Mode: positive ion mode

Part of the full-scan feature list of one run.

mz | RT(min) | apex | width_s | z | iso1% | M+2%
464.814 | 6.62 | 1.7e4 | 3 | - | - | -
482.236 | 6.62 | 1.6e4 | 4 | - | - | -
243.644 | 6.62 | 1.4e4 | 5 | 1 | 28 | -
725.553 | 6.62 | 1.1e4 | 5 | 1 | 41 | 10
520.234 | 6.62 | 7.9e3 | 4 | 1 | 40 | 46
310.309 | 6.62 | 7.1e3 | 5 | 1 | 21 | -
965.563 | 6.62 | 5.5e3 | 3 | 1 | 52 | -
784.580 | 6.62 | 3.5e3 | 17 | - | - | -
270.609 | 6.63 | 9.7e3 | 3 | - | - | -
441.211 | 6.63 | 8.5e3 | 3 | - | - | -
440.409 | 6.63 | 8.0e3 | 3 | 1 | 33 | -
505.317 | 6.63 | 7.0e3 | 3 | 2 | 57 | -
446.303 | 6.63 | 6.1e3 | 4 | 1 | 24 | -
592.328 | 6.63 | 5.0e3 | 4 | 1 | 35 | -
508.606 | 6.63 | 3.5e3 | 2 | - | - | -
465.811 | 6.63 | 3.3e3 | 2 | - | - | -
528.340 | 6.63 | 2.3e4 | 3 | 1 | 21 | -
272.659 | 6.63 | 1.9e4 | 5 | - | - | -
274.165 | 6.63 | 9.3e3 | 4 | - | - | -
511.277 | 6.63 | 7.9e3 | 1 | - | - | -
548.608 | 6.64 | 2.9e4 | 3 | - | - | -
525.313 | 6.64 | 1.6e4 | 3 | 2 | 49 | -
586.325 | 6.64 | 1.1e4 | 3 | - | - | -
285.674 | 6.64 | 8.5e3 | 4 | 2 | 42 | -
655.327 | 6.64 | 5.8e3 | 3 | 1 | 27 | -
335.639 | 6.64 | 6.1e3 | 3 | 2 | 46 | -
632.323 | 6.65 | 1.2e4 | 3 | 1 | 32 | -
463.210 | 6.65 | 5.3e3 | 4 | - | - | -
633.325 | 6.65 | 4.3e3 | 3 | - | - | -
450.294 | 6.65 | 1.4e4 | 4 | 1 | 20 | -
253.633 | 6.65 | 1.4e4 | 2 | - | - | -
490.290 | 6.65 | 1.1e4 | 3 | - | - | -
165.990 | 6.65 | 5.6e3 | 3 | - | - | -
649.313 | 6.65 | 3.6e3 | 4 | - | - | -
343.286 | 6.65 | 3.5e3 | 9 | - | - | -
736.481 | 6.67 | 6.6e3 | 4 | 1 | 39 | -
156.041 | 6.67 | 4.6e3 | 32 | - | - | -
309.278 | 6.67 | 6.0e3 | 3 | - | - | -
97.992 | 6.68 | 2.0e4 | 30 | - | - | -
142.977 | 6.68 | 1.6e4 | 31 | - | - | -
594.307 | 6.68 | 1.0e4 | 3 | 1 | 26 | -
510.585 | 6.68 | 1.0e4 | 2 | - | - | -
316.632 | 6.68 | 5.4e3 | 3 | - | - | -
627.539 | 6.68 | 3.8e3 | 7 | - | - | -
229.139 | 6.68 | 3.5e3 | 5 | - | - | -
283.661 | 6.68 | 7.5e3 | 3 | - | - | -
255.945 | 6.68 | 6.0e3 | 2 | - | - | -
766.531 | 6.68 | 4.4e3 | 3 | 1 | 41 | -
81.521 | 6.69 | 1.9e4 | 33 | - | - | -
692.457 | 6.69 | 6.2e3 | 4 | 1 | 37 | -
722.505 | 6.70 | 6.8e3 | 5 | 1 | 45 | -
394.350 | 6.70 | 4.9e3 | 4 | 1 | 27 | -
350.325 | 6.70 | 2.5e4 | 3 | 1 | 18 | -
151.096 | 6.70 | 1.2e4 | 3 | - | - | -
343.224 | 6.70 | 1.0e4 | 3 | 1 | 24 | -
440.371 | 6.70 | 6.9e3 | 3 | 1 | 34 | -
389.220 | 6.70 | 6.7e3 | 3 | - | - | -
61.008 | 6.70 | 5.9e3 | 33 | - | - | -
345.194 | 6.70 | 5.2e3 | 3 | - | - | -
150.100 | 6.70 | 4.2e3 | 4 | - | - | -
366.320 | 6.70 | 3.5e3 | 3 | 1 | 27 | -
172.111 | 6.71 | 4.1e3 | 3 | 2 | 24 | -
228.233 | 6.72 | 1.6e4 | 4 | - | - | -
678.475 | 6.72 | 9.9e3 | 4 | 1 | 37 | 8
252.640 | 6.72 | 3.5e3 | 2 | - | - | -
478.388 | 6.73 | 8.9e3 | 3 | 1 | 34 | -
245.635 | 6.73 | 8.3e3 | 4 | 2 | 43 | -
483.287 | 6.73 | 4.6e3 | 3 | 2 | 59 | -
565.254 | 6.73 | 3.8e3 | 4 | 1 | 23 | -
273.667 | 6.73 | 9.4e3 | 3 | 2 | 33 | -
243.644 | 6.73 | 5.8e3 | 2 | - | - | -
648.429 | 6.73 | 5.6e3 | 4 | 1 | 33 | -
447.217 | 6.73 | 3.7e3 | 5 | 1 | 29 | -
490.259 | 6.74 | 4.0e3 | 3 | - | - | -
474.294 | 6.74 | 7.0e3 | 4 | - | - | -
272.656 | 6.74 | 7.0e3 | 2 | - | - | -
229.139 | 6.74 | 3.4e3 | 2 | - | - | -
426.356 | 6.75 | 1.5e4 | 4 | - | - | -
494.357 | 6.75 | 1.2e4 | 2 | - | - | -
634.449 | 6.75 | 1.2e4 | 4 | 1 | 33 | 8
496.346 | 6.75 | 5.2e3 | 1 | - | - | -
255.945 | 6.75 | 6.0e3 | 4 | - | - | -
590.425 | 6.76 | 1.3e4 | 4 | 1 | 31 | -
143.996 | 6.76 | 8.7e3 | 30 | - | - | -
217.104 | 6.76 | 5.0e3 | 10 | - | - | -
604.405 | 6.76 | 4.9e3 | 4 | 1 | 34 | -
151.035 | 6.77 | 3.7e3 | 15 | - | - | -
158.027 | 6.77 | 2.0e4 | 65 | - | - | -
496.338 | 6.77 | 4.9e3 | 4 | - | - | -
494.323 | 6.78 | 2.0e4 | 4 | 1 | 20 | -
110.008 | 6.78 | 9.6e3 | 29 | - | - | -
112.978 | 6.78 | 5.7e3 | 31 | - | - | -
546.398 | 6.78 | 1.2e4 | 4 | 1 | 26 | -
134.117 | 6.78 | 3.8e3 | 31 | - | - | -
551.353 | 6.78 | 3.4e3 | 5 | 1 | 34 | -
239.966 | 6.79 | 4.8e3 | 10 | 1 | 25 | -
677.336 | 6.79 | 1.3e4 | 3 | 1 | 36 | 21
512.310 | 6.79 | 9.2e3 | 4 | 1 | 24 | -
485.233 | 6.79 | 8.1e3 | 3 | - | - | -
264.640 | 6.79 | 7.9e3 | 3 | 2 | 34 | -
